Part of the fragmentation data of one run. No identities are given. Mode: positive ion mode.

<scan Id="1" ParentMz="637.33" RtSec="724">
<mz>89.0602 122.8809 133.0865 143.9009 155.0102 176.9923 177.1130 195.0035 220.8679 255.1333 265.0083 283.0182 311.2577 312.2608 355.3195 357.0530 483.3290 509.1467 545.2883 619.3231 637.3303</mz>
<intensity>5 3 4 4 5 21 3 6 4 3 5 65 100 20 19 7 16 3 5 3 40</intensity>
</scan>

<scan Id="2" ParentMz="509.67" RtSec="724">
<mz>86.0969 104.1073 105.1111 184.0731 185.0773 195.0031 308.2581 481.6742 482.1764 482.6761 492.3444 509.6706</mz>
<intensity>4 44 1 100 2 1 3 3 2 3 6 3</intensity>
</scan>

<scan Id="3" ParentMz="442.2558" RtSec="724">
<mz>80.9481 97.1014 301.2362 302.2397</mz>
<intensity>6 8 100 25</intensity>
</scan>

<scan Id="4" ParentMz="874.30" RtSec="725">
<mz>165.0697 166.0773 167.0811 179.0858 181.1010 182.1046 184.1117 191.0848 194.0724 209.0958 210.0989 219.0912 226.1222 253.9052 511.6201 574.5887 681.8605 697.7187 861.3364</mz>
<intensity>14 18 2 1 34 5 2 5 8 100 16 2 12 1 1 2 2 2 2</intensity>
</scan>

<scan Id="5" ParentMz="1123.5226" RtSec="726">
<mz>115.0871 165.1381 182.1536 193.1335 214.1550 221.1281 280.1296 308.1253 309.1260 365.1256 379.1988 391.1025 407.1955 506.2019 577.2755 585.2427 586.2540 603.2554 604.2620 699.3179 985.8394</mz>
<intensity>14 7 5 5 16 12 45 100 6 5 15 8 26 6 4 34 6 59 20 5 4</intensity>
</scan>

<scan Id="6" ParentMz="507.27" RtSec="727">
<mz>78.9157 80.9484 82.0133 86.0969 95.0856 104.1072 115.0864 168.0782 176.9919 184.0730 195.0026 196.0065 313.2736 314.2769 415.2188 490.3276 507.2677</mz>
<intensity>1 2 2 3 2 68 2 3 8 91 100 3 30 3 2 10 32</intensity>
</scan>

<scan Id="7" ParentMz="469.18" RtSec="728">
<mz>68.9991 80.9483 92.1000 104.1071 133.0647 143.1023 155.0098 246.2108 313.2717 314.2764 319.1141 327.2881 469.1832</mz>
<intensity>6 8 23 72 11 8 11 7 8 39 14 27 100</intensity>
</scan>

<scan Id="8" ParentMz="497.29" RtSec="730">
<mz>69.0705 70.0657 81.0702 83.0859 86.0969 95.0859 97.1015 104.1072 105.1104 109.1014 115.0868 121.1012 155.0104 168.1377 173.0207 184.0730 185.0770 251.2369 325.2729 326.2762 461.2635 478.3288</mz>
<intensity>1 2 2 2 2 3 1 38 3 1 1 2 5 1 1 31 2 3 100 24 3 3</intensity>
</scan>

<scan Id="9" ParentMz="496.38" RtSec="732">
<mz>70.0658 81.0704 83.0860 86.0969 95.0860 97.1016 104.1073 105.1105 109.1015 111.1168 121.1014 135.1166 155.0101 184.0731 185.0762 251.2362 325.2731 461.2665 478.3263 496.3755</mz>
<intensity>1 2 2 2 2 2 51 2 2 1 2 1 4 36 2 2 100 4 3 6</intensity>
</scan>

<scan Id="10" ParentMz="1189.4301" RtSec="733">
<mz>173.0708 182.1537 207.1119 214.1552 270.1229 280.1306 308.1250 309.1264 371.1698 379.1995 389.1799 407.1935 411.3169 428.1934 492.1920 506.5370 520.1630 543.2365 561.2507 562.2433 589.2377 623.1628 624.3335 641.1711 651.1552 652.1589 658.2916 666.1769 669.1660 670.1719 683.1795 703.3157 704.3195 717.3320 783.2447 811.2357</mz>
<intensity>5 6 5 11 5 49 100 6 7 17 6 89 5 6 6 5 5 27 36 7 28 19 5 25 64 21 6 6 72 17 7 36 8 5 46 7</intensity>
</scan>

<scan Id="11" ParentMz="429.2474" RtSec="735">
<mz>68.0640 73.0288 78.1126 80.9483 82.9455 86.9763 89.0601 133.0857 152.1718 183.1071 203.1289 209.1163 237.1115 238.1155 293.1740 330.3148 331.3165 355.1734 383.2438 411.2368 412.2400</mz>
<intensity>2 10 2 10 2 2 4 4 2 2 3 17 100 17 19 4 3 10 3 21 4</intensity>
</scan>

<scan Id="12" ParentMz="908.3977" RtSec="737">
<mz>148.0602 153.1020 170.0437 201.1055 205.0817 229.1004 344.1265 345.1334 347.7013 358.1691 403.1516 445.1748 446.1792 481.0670 484.1885 491.1951 500.7218 614.2594 631.2487 632.2551 649.2504 650.2532 725.2928 726.3043 742.3112 743.3123 744.3142 760.3251 761.3199 796.3168 797.3074 798.3146 871.3807 889.3803 890.3757 908.3979</mz>
<intensity>5 9 4 22 18 11 49 6 4 8 8 25 7 6 6 7 5 9 7 8 100 25 9 6 43 24 6 18 11 33 8 6 7 10 21 21</intensity>
</scan>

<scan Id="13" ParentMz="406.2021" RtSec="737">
<mz>73.0288 80.9482 119.0603 125.0598 195.0914 212.1179 213.1216 220.0869 251.0343 313.1446 314.1475 406.2015</mz>
<intensity>3 1 1 6 4 100 13 1 1 9 1 19</intensity>
</scan>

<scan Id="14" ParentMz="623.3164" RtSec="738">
<mz>57.0707 71.0863 83.0861 89.0604 95.0860 107.0864 109.1017 155.0693 265.0081 283.0184 284.0219 297.2418 298.2446 311.2627 341.3042 342.3081 357.0539 443.2556 573.2175 623.3185</mz>
<intensity>1 1 1 1 1 1 1 1 4 100 5 10 1 1 40 10 1 1 1 1</intensity>
</scan>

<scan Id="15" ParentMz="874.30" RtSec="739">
<mz>165.0699 166.0774 179.0858 181.1008 182.1043 184.1115 191.0854 194.0726 207.1112 209.0958 210.0991 219.0921 226.1232 358.0064 549.4863 645.2950</mz>
<intensity>16 20 1 39 6 2 3 8 1 100 18 1 10 2 2 2</intensity>
</scan>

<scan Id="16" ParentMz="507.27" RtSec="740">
<mz>79.9278 89.0600 95.0856 104.1072 144.0287 168.0784 172.9048 176.9922 184.0731 195.0026 196.0064 313.2726 314.2767 325.2751 490.3261 507.2717</mz>
<intensity>2 2 2 69 2 2 2 3 95 100 3 33 7 2 15 23</intensity>
</scan>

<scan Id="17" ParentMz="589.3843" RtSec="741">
<mz>57.0708 58.8938 81.0704 84.0814 109.1016 126.0921 142.0863 161.1324 169.0971 170.1003 184.0727 187.1074 188.1115 201.1644 205.1175 215.1011 233.1127 234.1155 321.2565 322.2605 327.2826 339.2679 340.2715 399.3650 399.6828 543.3835 553.3606 561.3915</mz>
<intensity>2 2 2 3 2 2 11 2 36 2 3 57 3 2 3 3 100 8 12 2 2 20 4 2 2 3 3 3</intensity>
</scan>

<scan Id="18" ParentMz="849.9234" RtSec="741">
<mz>121.1007 123.1165 129.1021 137.1321 140.0894 144.0653 149.1320 179.1354 186.1228 219.2530 221.8246 231.7922 316.7982 435.3175 448.5074 460.1317 468.2292 499.2227 499.7269 532.2512 713.7995 714.2979 825.3971</mz>
<intensity>26 12 12 33 9 32 17 13 16 13 16 15 21 20 17 19 22 32 26 21 100 23 75</intensity>
</scan>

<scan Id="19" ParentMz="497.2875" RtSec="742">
<mz>58.0658 69.0707 70.0657 71.0862 81.0705 83.0858 86.0969 95.0859 97.1016 98.9844 104.1073 105.1106 109.1012 111.1170 115.0863 121.1011 135.1168 149.1325 155.0102 173.0202 184.0731 185.0767 187.0751 205.0852 207.0656 213.0546 231.0654 251.2366 325.2730 326.2765 409.2742 478.3292</mz>
<intensity>4 3 2 2 4 4 4 5 3 2 56 4 3 3 2 2 2 2 7 2 39 3 4 2 3 5 5 3 100 24 3 2</intensity>
</scan>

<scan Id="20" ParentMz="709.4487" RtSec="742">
<mz>73.0290 89.0601 92.0991 133.0856 513.3387 514.3431 709.4479</mz>
<intensity>4 1 1 1 23 5 100</intensity>
</scan>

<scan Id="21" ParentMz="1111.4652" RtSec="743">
<mz>115.0867 173.0713 193.1333 200.1383 200.1649 214.1544 221.1280 225.1021 228.1590 270.1233 306.1455 313.2124 363.1093 385.1872 403.1981 460.2191 557.2520 558.2561 559.2505 561.2424 575.2626 576.2640 589.2365 603.2527 604.2574 639.1680 657.1833 671.1602 684.1790 685.1834 686.1819 717.3389 718.3359 799.2562 827.2543 1092.6163</mz>
<intensity>84 13 7 42 42 10 13 34 100 33 13 14 13 34 26 12 13 9 7 9 60 40 10 49 26 7 27 10 8 58 10 12 13 10 9 7</intensity>
</scan>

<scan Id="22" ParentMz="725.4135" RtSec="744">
<mz>84.0816 271.1212 272.1256 289.1317 299.1533 329.1634 330.1675 337.1680 338.1716 343.1785 351.1841 363.1830 365.1997 369.1950 381.1944 382.1987 403.2141 413.2199 415.2149 421.2274 433.2281 439.2403 725.4166</mz>
<intensity>1 52 7 14 1 9 1 100 16 3 3 1 9 7 11 2 1 8 1 1 1 4 30</intensity>
</scan>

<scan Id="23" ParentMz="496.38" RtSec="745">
<mz>81.0704 83.0863 86.0968 95.0861 97.1014 104.0708 104.1073 105.1104 121.1012 125.0002 135.1168 155.0103 184.0731 185.0760 251.2361 325.2730 461.2651 478.3255 496.3738</mz>
<intensity>2 1 3 3 1 2 61 3 2 1 1 4 39 2 3 100 3 4 10</intensity>
</scan>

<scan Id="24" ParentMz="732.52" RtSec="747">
<mz>123.0802 147.1163 155.1063 183.1379 209.1531 223.1692 224.1718 241.0804 242.0836 263.2003 513.3394 514.3418 515.3510 691.4396</mz>
<intensity>5 5 15 32 5 46 7 82 13 13 100 40 5 21</intensity>
</scan>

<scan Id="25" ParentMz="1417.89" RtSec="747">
<mz>129.8547 208.7964 229.0861 235.9626 245.9043 513.3350 709.4421 710.4551 729.4061 731.4299 732.4287 1359.8784 1360.8790</mz>
<intensity>3 2 2 2 2 3 3 2 4 100 27 19 13</intensity>
</scan>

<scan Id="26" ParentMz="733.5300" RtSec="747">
<mz>107.9666 167.1059 183.1377 223.1684 224.1746 241.0812 242.0844 277.2117 387.0257 514.3423 515.3441 691.4365 691.9403 692.4467</mz>
<intensity>20 15 68 55 14 52 24 15 14 33 18 89 100 20</intensity>
</scan>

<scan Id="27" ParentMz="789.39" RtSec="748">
<mz>137.8311 160.9880 178.9497 181.1884 208.9491 337.1673 423.8835 475.0091 557.6007 725.4161 731.4302 732.4309</mz>
<intensity>2 2 2 2 2 4 3 3 3 11 100 43</intensity>
</scan>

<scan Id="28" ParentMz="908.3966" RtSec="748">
<mz>148.0604 153.1017 170.0445 201.1055 205.0816 217.0818 229.1009 344.1266 345.1302 358.1658 403.1471 445.1752 502.1951 503.2058 543.2164 614.2566 631.2386 632.2415 649.2498 650.2554 651.2540 714.3265 724.2999 725.2913 731.4299 732.3264 742.3140 743.3138 760.3267 761.3260 778.3084 796.3126 797.3223 889.3806 890.3777 908.3989</mz>
<intensity>17 16 7 25 27 7 9 71 8 15 7 27 8 7 6 17 23 9 100 36 7 8 7 8 8 6 39 32 39 22 6 31 8 22 26 35</intensity>
</scan>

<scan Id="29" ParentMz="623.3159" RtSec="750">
<mz>57.0707 71.0862 81.0706 89.0603 123.1171 184.0734 203.0525 265.0076 283.0184 284.0225 297.2422 341.3045 342.3086 623.3166</mz>
<intensity>1 1 1 1 1 1 2 4 100 6 10 32 8 2</intensity>
</scan>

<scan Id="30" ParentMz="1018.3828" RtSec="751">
<mz>315.6679 650.8462 1016.3875 1018.3816</mz>
<intensity>2 2 9 100</intensity>
</scan>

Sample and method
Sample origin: Theonella swinhoei
Mass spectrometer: Q Exactive
Preparation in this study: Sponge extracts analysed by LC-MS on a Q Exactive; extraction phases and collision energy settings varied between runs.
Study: Theonella swinhoei (white chemotype)
Accession: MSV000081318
